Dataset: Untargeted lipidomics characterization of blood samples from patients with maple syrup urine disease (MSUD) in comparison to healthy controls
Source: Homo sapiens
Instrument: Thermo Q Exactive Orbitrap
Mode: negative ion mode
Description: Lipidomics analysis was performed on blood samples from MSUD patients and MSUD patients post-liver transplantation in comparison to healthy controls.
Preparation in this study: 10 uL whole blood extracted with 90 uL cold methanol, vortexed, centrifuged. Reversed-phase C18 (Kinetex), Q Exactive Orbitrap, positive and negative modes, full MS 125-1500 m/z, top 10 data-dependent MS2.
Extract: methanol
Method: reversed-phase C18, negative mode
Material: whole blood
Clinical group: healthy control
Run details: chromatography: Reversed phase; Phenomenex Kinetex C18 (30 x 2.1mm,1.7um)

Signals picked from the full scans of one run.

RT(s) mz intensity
205 882.6592 3.1e5
206 871.6910 7.5e7
206 845.6754 4.2e7
206 769.6229 2.7e6
206 797.6520 2.3e6
206 754.5745 1.8e6
206 804.5906 1.5e6
206 678.5393 1.5e6
206 771.6367 1.4e6
206 702.6023 1.3e6
206 676.5888 9.6e5
206 627.5761 8.8e5
206 743.6079 5.8e5
206 953.6950 4.7e5
206 1134.7882 4.6e5
206 1411.9037 3.4e5
207 623.5732 2.8e7
207 1194.8088 2.3e6
207 599.5288 2.0e6
207 897.7067 1.9e6
207 609.5575 1.3e6
207 847.6453 5.5e5
207 638.5728 5.5e5
207 547.4218 5.1e5
207 772.5864 4.1e5
208 859.6912 1.8e7
208 653.5365 5.5e6
208 653.5906 2.6e6
208 885.7074 2.3e6
208 1032.7554 1.3e6
208 655.5642 1.2e6
208 1425.9196 1.2e6
208 703.5518 7.1e5
208 807.6048 5.9e5
208 891.7169 5.2e5
208 835.6453 4.0e5
208 1365.8971 3.9e5
208 972.7332 3.6e5
208 941.6941 2.6e5
210 704.6199 3.0e7
210 678.6043 1.0e7
210 644.5980 3.4e6
210 690.6043 2.2e6
210 707.5942 2.1e6
210 681.5789 1.5e6
210 680.5758 1.5e6
210 756.5907 1.4e6
210 734.6311 1.0e6
210 782.6030 8.6e5
210 664.5891 6.8e5
210 654.5628 4.4e5
210 936.7054 3.9e5
210 903.7178 2.8e5
211 873.7067 1.1e8
211 651.6048 6.1e6
211 899.7223 3.9e6
211 799.6683 3.3e6
211 849.6626 1.5e6
211 724.6465 9.5e5
211 876.6802 8.7e5
211 955.7097 8.6e5
211 832.6217 6.1e5
211 808.6225 5.5e5
211 632.5980 5.2e5
211 722.6306 4.4e5
211 695.5955 3.7e5
211 668.5759 3.5e5
211 912.7060 2.6e5
212 692.6200 4.2e6
212 666.6045 2.0e6
212 739.5885 1.3e6
212 742.6580 3.9e5
213 706.6357 7.7e7
213 680.6200 3.0e7
213 646.6138 8.3e6
213 709.6102 7.6e6
213 682.5913 6.5e6
213 683.5948 5.9e6
213 887.7227 5.3e6
213 620.5982 3.1e6
213 656.5762 2.7e6
213 736.6474 1.2e6
213 681.5682 9.8e5
213 617.4822 5.9e5
213 1449.9780 4.3e5
213 712.6476 3.4e5
213 958.7902 2.9e5
213 902.8544 2.7e5
214 732.6515 2.4e6
214 784.6223 6.3e5
214 810.6387 6.0e5
214 664.6252 5.6e5
214 914.7212 5.4e5
214 690.6414 3.7e5
214 980.7695 2.9e5
214 901.7384 1.0e7
214 726.6623 1.2e6
214 720.6513 1.0e6
214 877.6872 6.8e5
214 904.7092 5.0e5
214 947.7544 4.0e5
214 930.7173 3.5e5
214 827.6997 3.3e5
216 694.6360 5.3e6
216 697.6103 8.5e5
216 670.5917 7.6e5
216 634.6140 5.6e5
217 738.6641 6.6e5
217 982.7850 5.9e5
217 904.8712 2.6e5
218 708.6516 5.5e7
218 684.6076 7.1e6
218 711.6261 6.8e6
218 648.6297 5.6e6
218 734.6673 3.2e6
218 692.6569 1.9e6
218 666.6411 9.7e5
218 808.6134 8.0e5
218 674.6445 3.2e5
218 974.8223 2.8e5
218 960.8062 2.8e5
218 722.6674 2.4e6
218 723.5946 4.1e5
218 1016.8058 3.5e5
218 916.7366 3.4e5
219 698.6198 4.3e5
219 686.6233 4.2e5
219 680.6567 3.7e5
219 932.7309 3.5e5
219 134.8934 2.8e5
220 931.7610 3.6e5
220 714.6410 2.9e5
220 736.6834 4.1e6
220 712.6388 8.3e5
220 739.6583 6.4e5
220 676.6610 3.6e5
221 694.6725 4.2e6
221 720.6883 3.2e5
222 701.5949 1.5e6
222 708.6881 3.9e5
222 703.5984 2.7e5
224 722.7039 3.8e5
227 715.6107 4.2e5
227 861.6754 2.7e5
228 887.6907 5.1e5
229 913.7061 5.6e5
229 937.7510 3.5e5
229 940.7250 2.8e5
230 889.7065 1.0e6
230 913.7510 6.6e5
230 939.7192 2.8e5
230 916.7255 5.4e5
230 915.7171 5.3e5
230 146.9648 2.6e5
231 939.7663 4.7e5
231 865.7068 3.7e5
232 915.7663 1.6e6
232 889.7504 3.5e5
232 965.7820 3.3e5
233 891.7223 1.3e6
233 941.7811 5.5e5
233 918.7409 5.5e5
233 917.7318 5.3e5
233 184.0971 3.4e5
234 235.9735 4.7e5
234 129.0544 3.5e5
234 171.1017 3.3e5
234 239.0775 2.6e5
234 891.7662 3.1e5
235 917.7818 1.7e6
235 943.7969 4.7e5
235 893.7379 1.4e6
236 920.7565 6.0e5
236 919.7516 5.5e5
238 297.1531 1.7e6
238 921.7631 4.2e5
238 311.1689 5.2e6
238 325.1845 5.2e6
238 339.2001 3.4e6
238 284.2677 9.6e5
238 265.1480 5.4e5
240 305.1976 6.0e5
241 389.3096 3.5e6
243 390.3128 8.5e5
243 340.2035 6.9e5
248 298.1566 2.9e5
248 365.2187 2.7e5
283 201.0250 1.3e6
283 217.0028 1.2e6
283 234.9758 9.4e5
285 141.0158 3.3e6
285 158.9745 9.4e5
285 223.0199 2.8e5
285 305.0236 2.7e5
